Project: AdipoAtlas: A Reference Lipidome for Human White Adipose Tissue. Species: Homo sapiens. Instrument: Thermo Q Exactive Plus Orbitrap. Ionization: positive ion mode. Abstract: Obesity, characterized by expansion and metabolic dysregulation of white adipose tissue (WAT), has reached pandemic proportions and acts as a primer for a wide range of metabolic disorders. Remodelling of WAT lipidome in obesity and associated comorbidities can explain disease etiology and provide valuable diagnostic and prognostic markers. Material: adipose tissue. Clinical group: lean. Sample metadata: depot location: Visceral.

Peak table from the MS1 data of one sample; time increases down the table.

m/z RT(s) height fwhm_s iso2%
426.357 380 2.7e6 12 -
504.345 380 2.1e6 11 -
586.309 380 6.4e5 12 -
352.282 380 2.5e6 10 -
214.095 381 7.1e5 16 -
331.303 381 6.5e5 9 -
380.337 382 3.4e6 9 -
427.361 382 7.5e5 11 -
482.332 383 2.6e6 10 -
363.310 384 8.2e5 9 -
305.247 384 6.2e5 26 -
311.164 384 1.1e6 8 -
376.318 384 5.7e5 11 -
336.311 385 4.2e6 10 -
319.284 385 2.1e6 9 -
506.361 385 8.4e5 9 -
336.326 386 1.0e6 11 -
460.319 387 2.7e6 10 -
118.065 387 2.0e6 152 -
379.238 387 1.2e6 9 -
411.056 387 7.3e5 8 60
297.240 388 5.7e5 8 -
292.284 388 3.9e6 9 -
484.348 388 1.2e6 9 -
858.578 389 8.5e5 10 15
438.306 389 1.6e6 10 -
462.335 389 1.4e6 10 -
439.303 390 6.9e5 9 -
814.552 391 1.0e6 10 -
214.084 392 7.1e5 5 -
416.293 392 6.0e5 9 -
114.092 392 1.2e6 4 -
528.393 394 3.1e6 12 -
102.092 394 1.9e6 5 -
770.525 394 1.2e6 9 -
726.499 394 1.1e6 8 -
358.295 394 9.4e5 9 -
567.355 394 7.1e5 10 -
523.359 394 3.3e6 13 -
440.322 394 1.6e6 10 -
367.245 394 1.4e6 11 -
548.301 394 1.3e6 9 8
619.368 394 8.8e5 11 -
327.253 395 5.7e5 9 -
544.337 395 1.5e6 11 -
531.274 395 1.2e6 9 -
214.084 395 7.0e5 5 -
214.095 396 6.3e5 10 -
818.583 397 8.1e5 9 -
418.309 398 8.0e5 10 -
214.084 398 6.7e5 6 -
682.473 398 8.4e5 9 8
570.458 398 7.5e5 17 -
102.092 399 2.2e6 17 -
774.557 399 1.2e6 9 13
526.432 399 1.0e6 18 -
352.321 400 1.6e6 11 -
114.092 400 1.3e6 7 -
374.303 400 8.3e5 12 -
350.241 400 6.8e5 8 -
487.352 401 7.7e5 9 -
349.237 401 2.9e6 9 -
366.264 401 2.0e6 9 -
371.219 402 1.2e6 9 -
287.237 402 2.1e6 10 -
730.531 402 1.4e6 9 12
324.290 402 1.3e6 10 -
364.282 403 1.6e6 10 -
263.237 403 1.4e6 9 -
318.219 404 1.0e6 9 -
302.245 404 2.6e6 8 -
214.084 405 7.9e5 12 -
686.505 406 1.3e6 10 10
214.095 406 7.0e5 10 -
642.479 410 1.5e6 9 9
482.405 410 1.3e6 20 -
480.353 412 9.1e5 9 -
598.452 413 1.8e6 9 6
403.305 416 1.0e6 9 -
554.426 417 2.3e6 9 6
171.138 417 2.3e6 10 -
438.379 417 1.3e6 18 -
436.327 417 7.5e5 9 -
102.092 420 2.1e6 58 -
394.353 420 9.5e5 20 -
511.404 420 8.7e5 9 -
328.321 420 7.2e5 10 -
350.303 420 6.1e5 11 -
510.400 421 3.4e6 9 -
480.345 424 3.0e6 17 -
401.266 425 1.0e6 9 -
466.374 425 4.4e6 9 4
114.092 425 1.3e6 64 -
481.348 425 7.9e5 17 -
149.023 427 1.4e6 61 -
214.084 428 8.2e5 8 -
440.410 429 1.6e6 10 5
405.321 429 6.3e5 9 -
422.347 429 4.7e6 9 -
548.369 429 6.6e5 20 -
438.298 431 6.8e5 11 -
769.510 431 6.4e5 20 -
378.321 434 5.4e6 9 2
361.295 434 1.4e6 9 -
482.360 434 9.9e5 18 -
482.405 434 6.4e5 9 -
747.497 435 6.9e5 20 -
383.277 435 5.9e5 10 -
255.232 438 1.2e6 13 -
377.266 438 1.7e6 9 -
214.084 438 7.3e5 17 -
146.980 439 5.0e6 73 -
339.251 439 3.2e6 9 -
334.295 439 1.8e6 8 -
438.379 439 7.5e5 9 -
725.484 439 7.2e5 22 -
270.279 440 1.4e6 9 -
317.269 440 2.3e6 9 -
400.306 442 8.9e5 9 -
681.458 442 7.9e5 20 -
256.263 442 7.0e5 17 -
674.462 443 3.4e6 8 -
696.395 443 1.3e6 8 -
703.471 443 6.8e5 23 -
679.418 445 3.9e6 9 12
695.392 445 3.1e6 8 -
675.466 445 1.4e6 9 -
659.445 445 6.9e5 21 -
226.951 447 1.5e6 61 -
350.326 448 5.8e5 10 -
214.095 449 8.6e5 44 -
508.376 451 6.3e5 16 -
300.290 453 2.6e6 10 -
322.272 453 9.6e5 9 -
306.300 453 6.3e5 10 -
289.274 453 7.9e5 9 -
214.095 453 6.8e5 5 -
214.084 454 7.8e5 16 -
269.226 456 1.3e6 8 -
220.935 457 9.6e5 130 -
149.023 458 1.2e6 4 -
496.421 459 6.0e5 21 -
214.084 460 7.3e5 13 -
214.085 461 6.8e5 5 -
118.065 461 2.0e6 107 -
214.095 461 6.9e5 3 -
141.000 466 2.9e6 185 -
214.095 466 8.1e5 9 -
214.084 466 7.5e5 4 -
226.951 469 1.6e6 27 -
125.986 469 1.3e6 13 -
164.013 469 5.7e5 168 -
450.342 470 5.7e5 8 -
100.076 471 5.4e6 102 -
114.092 472 1.4e6 19 -
149.023 472 1.3e6 14 -
214.085 473 6.5e5 4 -
326.305 474 1.1e6 10 -
288.922 475 1.2e6 116 -
562.387 476 5.8e5 10 -
214.084 477 7.9e5 7 -
214.095 477 7.2e5 12 -
214.085 478 6.7e5 8 -
540.374 480 9.1e5 9 -
716.473 482 1.8e6 8 -
354.337 482 1.1e6 18 -
214.084 482 7.7e5 9 -
721.428 483 1.4e6 8 -
737.402 483 1.2e6 9 -
518.361 483 1.1e6 10 -
376.319 483 7.0e5 19 -
102.092 484 2.1e6 24 -
524.371 484 2.2e6 16 6
428.373 484 1.4e6 13 -
214.095 485 7.3e5 9 -
226.951 486 1.5e6 17 -
114.092 486 1.3e6 5 -
262.166 487 5.8e5 8 12
496.348 487 1.2e6 10 -
400.378 488 7.9e5 10 -
214.085 489 8.1e5 13 -
214.095 490 8.2e5 17 -
504.441 490 1.7e6 11 6
114.092 490 1.2e6 3 -
498.364 491 6.1e5 8 -
410.267 491 5.8e5 9 -
394.293 491 5.7e6 9 2
354.300 492 4.7e6 9 3
474.335 492 1.2e6 9 -
496.421 494 7.1e5 8 -
531.369 494 6.2e5 9 -
283.282 495 5.8e6 10 -
452.322 495 8.7e5 8 -
476.351 495 7.1e5 9 -
304.261 496 8.7e5 9 -
102.092 497 1.6e6 2 -
454.337 498 7.8e5 9 -
509.356 498 7.2e5 9 -
452.394 499 9.2e5 9 -
125.986 499 1.2e6 45 -
